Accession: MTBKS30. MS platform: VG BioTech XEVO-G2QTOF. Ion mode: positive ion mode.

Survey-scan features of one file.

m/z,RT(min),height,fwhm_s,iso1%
441.301,6.69,8.8e2,1,-
455.274,6.70,5.3e2,1,-
441.296,6.70,8.4e2,2,-
532.324,6.70,5.9e2,2,-
504.295,6.70,1.4e3,3,-
751.385,6.70,9.3e2,2,19
406.284,6.70,6.3e2,3,-
267.174,6.71,6.8e2,1,-
1497.735,6.71,4.7e2,2,-
487.270,6.71,1.3e3,2,-
441.303,6.72,1.0e3,2,40
273.224,6.72,6.1e2,1,-
273.221,6.72,7.4e2,3,-
453.267,6.72,5.8e2,1,-
255.211,6.72,1.1e3,3,-
267.178,6.72,6.7e2,1,-
504.302,6.72,1.0e3,1,-
437.268,6.72,4.7e2,2,20
425.297,6.73,7.1e2,2,-
469.261,6.73,6.1e2,1,-
532.327,6.73,4.7e2,1,-
751.395,6.73,6.4e2,1,-
767.397,6.74,7.3e2,1,36
487.273,6.74,6.2e2,1,-
469.264,6.75,5.2e2,1,-
469.256,6.75,5.2e2,1,-
435.249,6.75,4.8e2,1,-
517.226,6.75,6.5e2,3,-
468.243,6.78,7.0e2,2,-
485.252,6.78,7.9e2,4,-
265.160,6.79,1.1e3,3,28
451.257,6.79,6.1e2,3,-
689.351,6.79,5.6e2,1,60
284.175,6.79,5.9e2,2,-
431.223,6.80,1.2e3,3,-
468.249,6.80,8.4e2,3,-
438.279,6.80,4.9e2,1,-
431.215,6.80,8.1e2,1,-
452.249,6.80,5.6e2,2,-
139.987,6.80,4.6e2,4,-
433.230,6.81,7.0e2,1,-
441.295,6.81,6.7e2,1,-
265.162,6.81,9.4e2,2,20
417.240,6.81,5.3e2,1,30
419.258,6.81,6.6e2,4,-
438.271,6.82,7.6e2,2,-
470.257,6.82,4.7e2,2,-
488.300,6.82,1.2e3,1,46
506.309,6.82,5.1e2,1,-
455.265,6.82,4.8e2,1,-
534.341,6.83,6.6e2,2,-
488.307,6.83,9.2e2,1,-
527.240,6.83,7.1e2,2,-
112.018,6.83,9.9e2,16,-
450.243,6.83,5.1e2,1,-
405.281,6.83,4.9e2,1,-
490.316,6.83,8.9e2,2,-
978.577,6.84,5.4e2,1,-
158.003,6.84,4.9e2,4,-
979.595,6.84,4.6e2,1,-
994.583,6.84,7.6e2,1,-
268.177,6.84,8.2e2,2,-
527.235,6.85,6.0e2,1,-
959.548,6.85,6.0e2,1,-
941.530,6.85,5.2e2,1,-
992.562,6.85,8.7e2,1,-
455.270,6.85,7.3e2,1,-
997.509,6.85,6.6e2,1,-
305.116,6.85,4.6e2,1,-
995.524,6.86,5.6e2,1,-
282.605,6.86,5.5e2,1,-
937.496,6.86,8.9e2,0,-
992.546,6.86,5.8e2,1,-
1018.603,6.86,5.5e2,1,-
266.629,6.86,5.3e2,1,-
171.080,6.86,5.2e2,0,-
415.222,6.86,1.0e3,1,-
407.294,6.86,6.0e2,1,-
751.376,6.86,5.9e2,2,-
751.403,6.87,6.0e2,1,-
498.254,6.87,5.2e2,1,-
171.084,6.87,9.7e2,0,-
304.119,6.87,1.4e3,2,35
691.372,6.87,7.4e2,3,-
514.231,6.87,5.0e2,1,-
247.147,6.87,9.9e2,1,-
757.871,6.87,7.7e2,1,-
305.120,6.87,5.9e2,1,-
634.325,6.87,5.4e2,0,-
284.108,6.87,8.2e2,1,-
533.319,6.87,7.0e2,1,-
285.174,6.87,8.8e2,1,-
1004.564,6.87,5.3e2,1,-
1004.484,6.87,4.7e2,1,-
760.365,6.88,1.1e3,1,-
751.391,6.88,1.1e3,3,36
530.316,6.88,6.5e2,2,-
498.221,6.88,6.2e2,1,48
155.085,6.88,5.2e2,4,-
515.730,6.88,1.2e3,5,-
1014.491,6.88,1.0e3,5,-
996.528,6.88,7.6e2,3,-
986.519,6.88,7.2e2,1,27
1238.657,6.88,6.8e2,1,29
991.574,6.88,5.4e2,0,-
506.240,6.88,1.2e3,1,-
741.886,6.88,6.6e2,4,81
992.518,6.88,6.0e2,1,-
1020.588,6.88,5.1e2,2,-
1476.815,6.88,7.3e2,1,-
991.555,6.88,6.4e2,2,-
634.334,6.88,5.2e2,2,30
407.298,6.88,4.6e2,1,-
281.153,6.88,1.2e3,2,-
749.874,6.88,6.9e2,1,-
919.472,6.88,6.2e2,1,-
984.519,6.88,5.8e2,1,-
507.226,6.88,5.5e2,1,33
534.338,6.88,4.8e2,3,-
435.247,6.89,9.5e2,2,-
518.309,6.89,9.3e2,4,-
107.086,6.89,8.9e2,4,-
920.496,6.89,8.8e2,3,36
284.106,6.89,7.5e2,2,-
1003.986,6.89,1.3e3,3,27
999.986,6.89,6.1e2,4,-
1477.837,6.89,6.0e2,1,-
1497.753,6.89,5.3e2,1,116
530.307,6.89,4.9e2,1,-
109.065,6.89,4.7e2,2,-
1000.488,6.89,1.4e3,4,-
505.306,6.89,9.7e2,1,-
990.556,6.89,1.1e3,4,-
992.995,6.89,1.1e3,1,-
901.494,6.89,9.9e2,1,-
124.084,6.89,8.7e2,4,-
506.219,6.89,5.5e2,1,-
425.303,6.89,1.3e3,1,-
1462.797,6.89,1.1e3,3,-
958.541,6.89,7.1e2,2,-
1019.613,6.89,6.5e2,1,-
267.168,6.89,5.8e2,2,-
239.138,6.89,5.2e2,1,-
1247.112,6.89,4.9e2,2,-
516.230,6.90,1.2e3,6,-
263.144,6.90,8.4e2,4,-
958.523,6.90,7.8e2,2,-
984.502,6.90,5.4e2,2,-
1000.986,6.90,1.4e3,4,-
416.229,6.90,1.1e3,4,-
902.477,6.90,6.1e2,2,-
526.228,6.90,1.4e3,6,50
637.336,6.90,1.3e3,4,-
211.112,6.90,6.9e2,3,-
239.143,6.90,6.7e2,2,-
994.000,6.90,5.3e2,1,87
750.379,6.90,4.8e2,3,-
497.210,6.90,4.6e2,1,-
1244.637,6.90,1.2e3,1,-
151.075,6.90,8.5e2,4,-
1498.743,6.90,8.0e2,2,-
940.530,6.90,6.8e2,2,-
741.384,6.90,6.0e2,4,-
1245.118,6.90,1.3e3,4,131
990.576,6.90,8.4e2,2,-
1462.773,6.90,6.9e2,1,-
920.528,6.90,6.1e2,1,39
940.513,6.91,7.1e2,1,-
95.086,6.91,6.0e2,2,-
638.341,6.91,4.9e2,3,-
571.346,6.91,4.6e2,1,-
506.233,6.91,1.2e3,1,-
397.216,6.91,1.0e3,3,26
985.997,6.91,8.6e2,1,-
571.336,6.91,4.9e2,1,-
992.497,6.91,1.3e3,3,74
303.187,6.91,7.1e2,3,-
634.323,6.91,6.6e2,1,-
1004.491,6.91,6.6e2,2,-
1477.817,6.91,6.6e2,4,-
1245.139,6.91,1.1e3,1,-
1246.115,6.91,1.0e3,1,87
996.503,6.91,7.2e2,2,-
507.221,6.91,4.6e2,1,-
1003.996,6.91,1.2e3,2,-
1246.127,6.91,1.2e3,4,78
986.508,6.91,6.5e2,2,-
506.734,6.91,5.9e2,1,-
993.483,6.91,4.5e2,1,-
749.879,6.92,6.7e2,2,33
514.230,6.92,5.9e2,1,-
985.014,6.92,1.2e3,3,-
285.176,6.92,1.1e3,4,-
1244.621,6.92,1.1e3,1,-
282.607,6.92,8.3e2,4,-
239.144,6.92,5.7e2,2,-
527.236,6.92,5.2e2,1,-
742.386,6.92,5.0e2,1,-
1461.816,6.92,1.2e3,1,-
991.566,6.92,7.2e2,2,-
1476.822,6.92,6.9e2,2,-
530.309,6.92,5.9e2,2,-
284.108,6.92,1.1e3,2,-
171.090,6.92,8.3e2,1,-
506.218,6.92,7.8e2,1,-
506.240,6.92,1.2e3,2,-
397.218,6.92,7.9e2,1,-
991.534,6.92,6.7e2,1,81
509.249,6.92,5.3e2,2,-
498.254,6.93,5.8e2,3,51
472.258,6.93,5.5e2,1,-
505.299,6.93,1.1e3,2,-
637.343,6.93,6.6e2,1,-
901.486,6.93,6.4e2,1,-
634.314,6.93,4.7e2,1,-
1002.968,6.93,1.2e3,1,-
984.514,6.93,7.9e2,2,-
304.620,6.93,6.1e2,1,-
1246.144,6.93,5.5e2,1,-
757.874,6.93,5.4e2,2,-
919.479,6.93,5.0e2,1,-
571.330,6.93,4.6e2,0,-
760.374,6.93,5.9e2,1,75
303.186,6.93,5.5e2,2,-
497.719,6.93,7.0e2,5,-
1065.427,6.93,5.4e2,1,-
506.234,6.94,1.3e3,1,54
996.513,6.94,8.2e2,1,-
527.229,6.94,5.7e2,1,-
305.120,6.94,5.4e2,2,-
757.843,6.94,4.9e2,1,-
505.293,6.94,1.1e3,1,-
516.728,6.94,7.5e2,1,-
530.314,6.94,4.9e2,1,41
435.256,6.94,4.8e2,1,-
1019.561,6.94,4.5e2,1,-
985.530,6.94,7.6e2,1,61
990.565,6.94,6.7e2,1,-
284.112,6.94,1.0e3,0,-
990.548,6.94,8.8e2,2,44
986.009,6.94,7.6e2,0,-
514.229,6.94,5.9e2,1,-
305.115,6.95,7.2e2,3,35
497.215,6.95,7.1e2,1,-
973.433,6.95,6.0e2,1,-
509.240,6.95,4.6e2,1,-
977.527,6.95,5.2e2,1,-
498.242,6.95,5.0e2,2,-
158.958,6.95,4.7e2,1,-
995.497,6.95,8.9e2,1,-
1001.508,6.95,8.5e2,1,-
506.226,6.95,7.2e2,1,-
266.635,6.95,6.5e2,2,-
284.604,6.95,1.3e3,5,-
284.109,6.95,8.8e2,1,-
282.605,6.95,8.2e2,3,-
1013.511,6.95,8.3e2,1,-
759.376,6.95,7.6e2,1,-
1018.603,6.95,6.6e2,1,56
266.628,6.95,5.6e2,1,-
758.377,6.96,8.6e2,1,-
505.302,6.96,9.1e2,2,-
266.154,6.96,5.8e2,1,-
506.236,6.96,6.0e2,1,-
955.514,6.97,8.7e2,1,-
526.226,6.97,7.4e2,1,-
675.268,6.97,9.6e2,2,47
170.085,6.97,6.8e2,2,-
533.327,6.97,6.0e2,2,-
305.119,6.97,4.6e2,1,-
505.290,6.97,6.1e2,1,-
1018.583,6.97,4.8e2,2,-
284.108,6.98,6.3e2,1,-
453.274,6.98,4.7e2,1,-
509.247,6.98,4.8e2,3,-
447.217,6.98,1.3e3,1,-
526.234,6.99,5.7e2,1,-
423.292,6.99,5.6e2,1,38
447.221,6.99,7.6e2,1,-
505.297,6.99,6.5e2,1,-
139.987,6.99,4.8e2,1,-
447.206,6.99,6.2e2,1,-
526.224,7.00,6.3e2,1,-
472.276,7.00,6.1e2,5,-
995.470,7.00,4.6e2,2,-
158.961,7.00,6.9e2,4,-
488.288,7.01,6.4e2,1,-
995.491,7.01,1.1e3,2,51
975.571,7.01,1.1e3,1,-
509.231,7.01,1.2e3,3,16
268.179,7.01,7.5e2,2,-
452.253,7.01,5.4e2,1,-
415.222,7.02,5.4e2,1,34
268.175,7.02,5.3e2,2,-
975.539,7.02,1.2e3,1,22
509.226,7.03,9.0e2,2,-
979.499,7.03,4.8e2,3,-
489.304,7.03,6.8e2,2,34
454.263,7.03,4.8e2,1,-
158.003,7.04,5.4e2,4,-
516.331,7.04,8.2e2,4,-
958.588,7.04,4.6e2,1,-
301.182,7.04,8.1e2,2,-
433.232,7.04,5.2e2,1,27
324.217,7.05,5.7e2,3,-
435.264,7.05,5.5e2,1,-
268.176,7.05,5.7e2,2,-
158.962,7.05,7.5e2,1,-
433.242,7.06,5.3e2,1,-
504.301,7.06,6.1e2,1,-
516.326,7.07,4.7e2,1,-
471.278,7.07,4.6e2,1,-
525.226,7.08,5.7e2,4,-
283.171,7.09,7.4e2,2,17
504.299,7.09,7.0e2,1,-
301.177,7.09,5.4e2,1,-
158.001,7.10,4.8e2,3,-
285.188,7.11,1.2e3,1,-
487.266,7.12,5.7e2,1,37
471.286,7.12,5.1e2,1,-
285.182,7.12,1.3e3,1,-
504.296,7.12,8.7e2,3,-
283.167,7.13,6.2e2,2,-
532.340,7.13,5.0e2,0,-
158.005,7.14,4.7e2,1,-
469.257,7.15,7.7e2,2,-
488.297,7.15,6.0e2,1,-
485.253,7.15,5.8e2,3,-
532.325,7.15,7.4e2,3,-
301.187,7.15,4.7e2,0,-
527.237,7.16,6.5e2,1,53
437.268,7.16,5.3e2,1,-
158.002,7.16,5.0e2,2,-
977.547,7.16,9.0e2,1,61
977.572,7.17,1.0e3,2,-
158.962,7.17,6.9e2,7,-
534.343,7.17,6.3e2,1,-
506.312,7.17,1.0e3,2,-
419.254,7.17,6.4e2,2,-
472.282,7.17,5.5e2,1,-
419.260,7.18,5.3e2,1,-
436.255,7.18,4.6e2,2,-
978.540,7.18,5.5e2,1,-
454.270,7.18,8.3e2,2,33
527.250,7.18,7.8e2,1,18
265.160,7.18,7.3e2,4,-
978.571,7.18,8.6e2,1,-
284.616,7.18,7.1e2,1,-
486.300,7.18,5.2e2,1,-
469.258,7.18,5.2e2,1,-
534.339,7.19,5.8e2,1,31
112.018,7.19,1.1e3,15,-
454.264,7.19,7.5e2,1,-
514.310,7.20,9.9e2,1,-
974.559,7.20,6.7e2,1,-
515.322,7.21,5.0e2,1,-
417.239,7.21,5.2e2,0,-
169.086,7.22,7.0e2,3,-
397.216,7.22,9.4e2,4,-
509.227,7.22,7.3e2,1,-
977.458,7.22,6.0e2,1,47
435.238,7.22,1.2e3,1,-
295.207,7.22,7.8e2,2,-
509.217,7.22,5.7e2,3,-
453.254,7.23,1.0e3,1,-
515.321,7.23,8.5e2,4,-
254.089,7.23,6.0e2,1,-
158.959,7.23,5.1e2,2,-
281.154,7.23,9.8e2,3,-
956.548,7.23,7.3e2,3,-
437.274,7.23,4.8e2,1,-
508.218,7.23,1.4e3,4,-
158.001,7.24,5.2e2,2,-
977.469,7.24,9.9e2,1,-
515.315,7.24,9.3e2,1,26
959.486,7.24,6.2e2,2,-
500.302,7.24,5.1e2,6,40
254.090,7.24,5.3e2,1,-
453.259,7.25,9.6e2,1,-
263.144,7.25,5.5e2,2,-
295.206,7.25,5.4e2,4,-
169.087,7.25,7.3e2,2,-
977.474,7.25,5.7e2,1,-
959.492,7.25,5.8e2,1,-
469.258,7.26,5.4e2,3,31
281.155,7.26,5.9e2,1,-
267.176,7.27,6.1e2,3,-
487.291,7.27,1.0e3,2,26
281.151,7.28,5.8e2,2,-
437.274,7.31,6.7e2,1,-
469.259,7.32,5.8e2,4,-
452.254,7.32,5.0e2,1,-
184.986,7.33,6.7e2,6,-
434.245,7.33,4.7e2,1,-
158.964,7.34,6.0e2,1,-
139.989,7.35,5.2e2,2,-
433.246,7.35,8.2e2,1,-
507.208,7.35,7.4e2,1,-
499.230,7.36,8.4e2,4,-
158.003,7.36,4.9e2,4,-
